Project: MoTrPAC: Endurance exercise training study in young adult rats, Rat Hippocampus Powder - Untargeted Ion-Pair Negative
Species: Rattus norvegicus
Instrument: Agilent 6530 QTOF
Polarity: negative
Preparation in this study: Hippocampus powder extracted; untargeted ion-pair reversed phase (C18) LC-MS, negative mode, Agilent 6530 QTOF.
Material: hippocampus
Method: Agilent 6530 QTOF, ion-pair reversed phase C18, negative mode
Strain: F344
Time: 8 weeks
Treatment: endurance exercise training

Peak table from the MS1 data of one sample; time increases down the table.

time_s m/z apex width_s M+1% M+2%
845 988.047 9.7e2 12 - -
845 1056.054 9.6e2 4 - -
846 1143.059 1.4e3 17 - -
846 1067.036 1.3e3 17 - -
846 1065.062 1.2e3 11 - -
846 1007.038 1.2e3 6 - -
846 1013.044 1.0e3 9 - -
846 977.029 9.6e2 12 - -
846 945.040 9.2e2 10 - -
847 471.264 3.2e3 21 - -
847 1038.023 2.2e3 24 - -
847 1117.056 2.1e3 21 - -
847 1105.052 2.1e3 19 - -
847 1135.055 1.6e3 18 - -
847 1083.054 1.6e3 9 - -
847 1146.066 1.4e3 13 - -
847 1162.068 1.3e3 14 - -
847 546.264 1.2e3 23 - -
847 961.037 1.1e3 16 64 -
847 908.075 9.7e2 8 - -
848 953.045 2.3e3 56 - -
848 1177.055 2.0e3 15 - -
848 1159.057 1.6e3 17 - -
848 1049.053 1.6e3 17 - -
848 1109.056 1.6e3 14 - -
848 544.280 1.6e3 22 50 -
848 1076.063 1.5e3 9 - -
848 1069.050 1.5e3 10 - -
848 1099.051 1.5e3 15 - -
848 1158.074 1.5e3 19 - -
848 1061.051 1.4e3 19 - -
848 387.026 1.3e3 7 - -
848 1101.054 1.3e3 19 - -
848 808.597 1.3e3 7 - -
848 1144.079 1.2e3 8 - -
848 1027.040 1.2e3 7 - -
848 1010.038 1.2e3 13 - -
848 390.310 1.1e3 8 - -
848 511.019 1.0e3 7 - -
848 891.018 9.4e2 11 - -
848 1024.066 9.4e2 10 - -
849 1166.695 3.9e3 25 - -
849 389.309 2.1e3 24 - -
849 1123.011 2.1e3 24 - -
849 1149.059 2.0e3 19 70 -
849 1167.058 1.9e3 11 63 -
849 1133.049 1.8e3 19 - -
849 1179.061 1.8e3 18 106 -
849 1055.043 1.7e3 6 - -
849 1155.053 1.7e3 17 - -
849 1165.052 1.6e3 23 - -
849 494.331 1.6e3 18 - -
849 1115.051 1.6e3 19 - -
849 1137.054 1.5e3 21 - -
849 1053.045 1.5e3 11 - -
849 1093.048 1.4e3 8 - -
849 1013.032 1.4e3 8 - -
849 512.307 1.3e3 17 - -
849 1017.044 1.2e3 6 - -
849 1096.065 1.2e3 10 - -
849 1066.065 1.2e3 10 - -
850 1123.031 2.1e3 10 - -
850 1193.067 1.9e3 10 87 -
850 1145.051 1.9e3 7 - -
850 1091.044 1.8e3 11 - -
850 1125.051 1.7e3 17 - -
850 1183.054 1.7e3 19 - -
850 1153.051 1.7e3 10 - -
850 1124.063 1.6e3 16 - -
850 1033.037 1.6e3 8 68 -
850 1047.045 1.5e3 18 - -
850 1068.061 1.5e3 10 - -
850 1005.036 1.4e3 10 - -
850 1142.060 1.4e3 7 - -
850 1106.070 1.3e3 8 - -
850 1037.049 1.3e3 25 - -
850 1120.069 1.3e3 12 - -
850 1166.070 1.2e3 5 - -
850 497.312 1.1e3 10 - -
850 1130.071 1.1e3 15 - -
850 1031.049 1.1e3 7 - -
850 939.035 1.1e3 15 - -
850 960.055 1.1e3 11 - -
850 1003.040 9.8e2 5 - -
851 1038.038 2.4e3 9 74 92
851 1103.043 1.9e3 8 - -
851 1109.037 1.8e3 7 - -
851 1148.067 1.7e3 10 - -
851 1173.053 1.6e3 19 - -
851 1161.055 1.6e3 7 - -
851 1009.040 1.5e3 18 - -
851 1189.067 1.5e3 10 91 -
851 1029.054 1.4e3 8 - -
851 1113.053 1.4e3 17 - -
851 1136.070 1.4e3 10 - -
851 1110.075 1.4e3 12 - -
851 1192.069 1.4e3 8 - -
851 1118.069 1.3e3 13 - -
851 1051.043 1.3e3 18 91 -
851 1025.044 1.3e3 23 - -
851 997.041 1.2e3 20 - -
851 924.055 1.1e3 11 - -
851 993.041 1.1e3 16 - -
851 958.053 9.6e2 9 - -
851 1028.053 9.5e2 11 - -
852 1100.041 1.5e3 8 - -
853 1056.039 1.7e3 22 - -
853 1079.043 1.4e3 15 - -
853 1078.061 1.3e3 28 - -
853 1074.052 1.3e3 14 - -
853 1092.048 1.2e3 13 - -
853 1054.061 1.2e3 22 - -
853 967.010 1.2e3 7 - -
853 1152.071 1.1e3 9 - -
853 1001.052 1.0e3 12 - -
853 955.038 9.9e2 16 - -
854 1195.056 2.2e3 19 - -
854 1189.027 1.8e3 18 - -
854 1077.021 1.5e3 21 - -
854 1147.029 1.5e3 32 - -
854 1096.042 1.5e3 10 - -
854 1081.017 1.4e3 14 - -
854 1102.058 1.4e3 16 - -
854 1011.000 1.4e3 11 - -
854 516.242 1.1e3 8 - -
854 1020.038 1.1e3 8 - -
855 826.768 4.1e3 25 - -
855 739.379 3.6e3 7 35 -
855 571.840 2.8e3 15 - -
855 717.394 2.7e3 9 - -
855 1115.012 2.1e3 15 - -
855 1170.037 2.1e3 30 - -
855 824.355 2.0e3 6 - -
855 1155.021 1.9e3 19 - -
855 1021.020 1.8e3 18 82 -
855 1102.024 1.8e3 16 - -
855 1182.036 1.7e3 18 - -
855 1139.021 1.7e3 13 - -
855 1099.010 1.6e3 7 - -
855 1035.012 1.5e3 27 - -
855 1003.007 1.4e3 20 - -
855 327.189 1.3e3 23 - -
855 970.026 1.2e3 7 - -
855 997.013 1.2e3 16 - -
855 919.004 1.1e3 13 - -
855 1007.007 1.1e3 13 - -
855 1017.014 1.1e3 7 - -
855 957.023 1.1e3 14 - -
855 1001.013 9.4e2 6 - -
856 1131.024 2.4e3 22 - -
856 603.358 1.9e3 8 - -
856 640.389 1.9e3 6 - -
856 1109.016 1.9e3 15 - -
856 1159.022 1.8e3 8 - -
856 1094.051 1.8e3 7 - -
856 494.276 1.8e3 9 - -
856 1137.020 1.7e3 16 - -
856 1119.020 1.7e3 8 - -
856 909.330 1.7e3 7 - -
856 1186.053 1.6e3 16 - -
856 1080.028 1.6e3 32 - -
856 1173.031 1.6e3 11 - -
856 1042.026 1.5e3 7 95 -
856 960.019 1.4e3 10 - -
856 1051.017 1.4e3 17 - -
856 1010.007 1.3e3 9 - -
856 1025.024 1.3e3 14 - -
856 625.338 1.1e3 7 - -
856 991.017 1.1e3 18 - -
856 387.016 1.0e3 9 - -
856 973.028 9.4e2 14 - -
857 1069.027 1.9e3 15 97 -
857 1052.045 1.8e3 11 - -
857 1187.022 1.8e3 24 - -
857 1022.055 1.7e3 17 - -
858 1081.695 4.1e3 25 - -
858 741.793 3.6e3 25 - -
858 598.330 2.8e3 5 - -
858 1125.019 2.4e3 10 - -
858 1193.026 1.9e3 21 - -
858 1141.016 1.9e3 18 - -
858 1143.020 1.9e3 20 - -
858 1112.035 1.8e3 23 85 -
858 1105.021 1.8e3 26 102 -
858 1169.025 1.8e3 20 - -
858 1158.036 1.7e3 26 - -
858 540.363 1.6e3 7 - -
858 1036.029 1.5e3 9 92 -
858 1029.007 1.5e3 10 96 -
858 498.282 1.5e3 9 - -
858 1008.025 1.4e3 12 - -
858 954.021 1.3e3 12 - -
858 471.992 1.3e3 29 - -
858 994.027 1.3e3 6 - -
858 958.023 1.2e3 6 - -
858 1002.011 1.2e3 13 - -
858 941.000 1.2e3 11 - -
858 959.012 1.2e3 11 81 -
858 1009.010 1.1e3 17 - -
858 407.257 1.0e3 13 - -
858 975.007 9.7e2 26 - -
858 969.017 9.6e2 16 - -
859 996.719 4.1e3 25 - -
859 484.267 3.8e3 29 - -
859 656.816 3.4e3 23 - -
859 401.890 2.3e3 25 - -
859 1038.010 2.3e3 25 - -
859 472.250 2.0e3 18 - -
859 1180.041 2.0e3 25 - -
859 1147.006 1.9e3 9 - -
859 1101.017 1.9e3 8 - -
859 1082.031 1.9e3 10 - -
859 1092.024 1.8e3 6 - -
859 1064.025 1.8e3 25 - -
859 1110.036 1.8e3 12 - -
859 1086.038 1.6e3 10 - -
859 1085.019 1.6e3 23 - -
859 1128.046 1.6e3 9 - -
859 1060.025 1.6e3 31 90 -
859 1133.019 1.6e3 25 - -
859 1045.018 1.6e3 8 - -
859 1019.016 1.5e3 22 - -
859 1063.015 1.4e3 25 - -
859 1083.020 1.4e3 12 - -
859 1028.018 1.3e3 13 - -
859 978.014 1.3e3 9 - -
859 966.020 1.3e3 17 - -
859 1007.023 1.3e3 12 - -
859 974.028 1.2e3 21 - -
859 1013.009 1.2e3 13 - -
859 405.293 1.1e3 8 - -
859 927.010 9.3e2 16 - -
860 911.743 4.1e3 25 - -
860 1123.000 2.4e3 23 - -
860 316.914 1.8e3 10 - -
860 1136.031 1.7e3 23 - -
860 1054.027 1.6e3 23 94 -
860 1157.016 1.5e3 11 - -
860 1052.025 1.5e3 12 - -
860 976.013 1.4e3 26 - -
860 553.993 1.4e3 12 - -
860 1018.034 1.3e3 13 - -
860 972.027 1.3e3 24 - -
860 934.017 1.3e3 23 - -
860 930.011 1.2e3 21 - -
860 1049.017 1.2e3 21 - -
860 946.017 1.0e3 24 - -
861 468.275 2.5e3 26 44 -
861 1096.023 1.8e3 6 - -
861 1128.025 1.7e3 17 - -
861 1152.027 1.6e3 31 112 -
861 1057.014 1.5e3 19 - -
861 1014.016 1.4e3 20 94 104
861 986.014 1.3e3 19 - -
861 966.008 1.3e3 25 - -
861 1059.008 1.3e3 15 - -
861 944.008 1.1e3 11 - -
862 605.042 2.5e3 5 - -
862 1124.026 2.2e3 17 - -
862 1167.022 2.2e3 23 - -
862 1176.036 2.0e3 28 - -
862 1148.030 1.9e3 13 - -
862 1114.029 1.8e3 28 - -
862 1162.030 1.8e3 33 98 -
862 1041.018 1.8e3 29 - -
862 1098.029 1.7e3 31 75 -
862 1005.011 1.6e3 14 - -
862 1116.041 1.5e3 40 - -
862 542.305 1.4e3 12 - -
862 690.018 1.4e3 5 - -
862 1174.036 1.4e3 34 - -
862 944.960 1.1e3 7 - -
862 1114.896 1.0e3 5 - -
862 942.021 9.8e2 27 - -
863 1122.039 2.1e3 11 - -
863 1191.029 2.0e3 20 78 -
863 1134.032 1.8e3 21 - -
863 1194.042 1.7e3 18 - -
863 1160.042 1.7e3 17 - -
863 1192.057 1.6e3 9 - -
863 1121.037 1.5e3 15 - -
863 1084.038 1.5e3 30 - -
863 1079.031 1.4e3 10 - -
863 985.007 1.3e3 13 - -
863 938.012 1.2e3 20 59 87
864 1108.032 1.9e3 34 - -
864 1182.049 1.9e3 13 - -
864 998.028 1.8e3 7 - -
864 1166.027 1.7e3 29 - -
864 1144.035 1.7e3 20 - -
864 1076.018 1.7e3 12 - -
864 1087.007 1.6e3 10 - -
864 1091.017 1.6e3 18 - -
864 1188.041 1.5e3 32 - -
864 1097.011 1.3e3 22 - -
864 1000.021 1.2e3 19 - -
864 469.019 1.1e3 29 - -
864 469.276 1.1e3 23 - -
864 993.005 1.1e3 22 - -
864 723.024 1.0e3 13 - -
864 948.016 1.0e3 17 - -
864 950.997 1.0e3 6 - -
864 912.019 9.9e2 7 - -
865 467.277 3.2e3 22 - -
865 1034.008 2.2e3 30 - -
865 379.146 2.1e3 8 - -
865 1146.035 2.0e3 31 - -
865 1154.026 2.0e3 29 - -
865 1132.031 1.7e3 28 - -
865 1068.027 1.3e3 18 - -
865 1065.002 1.3e3 7 - -
865 560.272 1.2e3 11 - -
865 970.026 1.2e3 9 - -
865 920.013 1.1e3 21 - -
865 440.150 1.1e3 7 - -
865 618.284 1.0e3 8 - -
865 922.014 9.4e2 21 - -
866 976.974 2.9e3 11 - -
866 1196.051 1.5e3 16 - -
866 391.288 1.5e3 5 - -
866 1042.036 1.4e3 14 - -
866 1020.012 1.4e3 19 - -
866 1151.035 1.3e3 12 - -
866 1024.030 1.2e3 8 - -
866 1087.026 1.2e3 12 - -
867 807.002 4.0e3 12 31 18
867 722.025 3.9e3 11 - -
867 891.981 3.5e3 11 41 -
867 1146.905 2.8e3 11 - -
867 1061.929 2.6e3 13 - -
867 787.234 2.0e3 5 - -
867 1184.034 1.9e3 28 - -
867 1004.015 1.8e3 24 - -
867 1172.039 1.8e3 20 - -
867 1120.022 1.7e3 28 - -
867 1050.022 1.6e3 24 - -
867 1195.018 1.6e3 13 - -
867 957.188 1.5e3 6 - -
867 1088.037 1.5e3 9 - -
867 988.027 1.5e3 18 - -
867 1058.022 1.4e3 20 - -
867 950.014 1.4e3 30 - -
867 702.258 1.3e3 5 - -
867 1039.028 1.3e3 11 - -
867 586.324 1.3e3 12 - -
867 390.302 1.2e3 17 - -
867 1127.131 1.2e3 7 - -
867 1055.014 1.2e3 10 - -
867 1029.018 1.1e3 7 - -
867 857.999 1.1e3 6 - -
867 932.012 1.1e3 17 - -
867 587.319 1.1e3 9 - -
867 551.311 1.1e3 11 - -
867 1042.168 1.0e3 8 - -
868 475.314 2.3e3 9 - -
868 982.008 2.2e3 17 - -
868 231.940 1.9e3 14 - -
868 1142.033 1.9e3 29 - -
868 1146.925 1.9e3 11 - -
868 498.289 1.7e3 22 - -
868 1062.032 1.7e3 20 - -
868 1138.035 1.6e3 27 - -
868 1091.030 1.6e3 9 - -
868 545.269 1.5e3 20 - -
868 996.013 1.4e3 10 - -
868 1048.039 1.3e3 9 - -
868 1006.023 1.3e3 12 74 105
868 1036.048 1.3e3 16 - -
868 960.019 1.3e3 14 - -
868 952.014 1.2e3 30 - -
868 551.320 1.1e3 13 - -
868 874.015 9.7e2 8 - -
868 917.022 9.6e2 10 - -
868 884.021 9.5e2 18 - -
869 872.012 1.9e3 6 - -
869 1156.029 1.7e3 30 - -
869 1111.019 1.6e3 18 - -
869 1122.024 1.5e3 12 - -
869 485.269 1.5e3 21 - -
869 1135.018 1.5e3 10 - -
869 955.989 1.4e3 21 - -
869 554.289 1.4e3 7 - -
869 1012.026 1.2e3 5 - -
869 1022.023 1.2e3 15 - -
869 868.045 1.2e3 13 - -
869 1085.008 1.2e3 7 - -
869 974.007 1.0e3 8 - -
870 1140.033 1.9e3 19 - -
870 1046.023 1.8e3 31 - -
870 1078.020 1.8e3 21 - -
870 1032.031 1.8e3 24 - -
870 1096.018 1.7e3 5 - -
870 1086.025 1.7e3 14 - -
870 1118.022 1.6e3 12 - -
870 1084.023 1.5e3 19 - -
870 491.312 1.2e3 16 - -
870 1171.016 1.2e3 11 - -
870 472.331 1.2e3 7 - -
871 573.313 2.1e3 25 - -
871 1066.031 1.8e3 34 - -
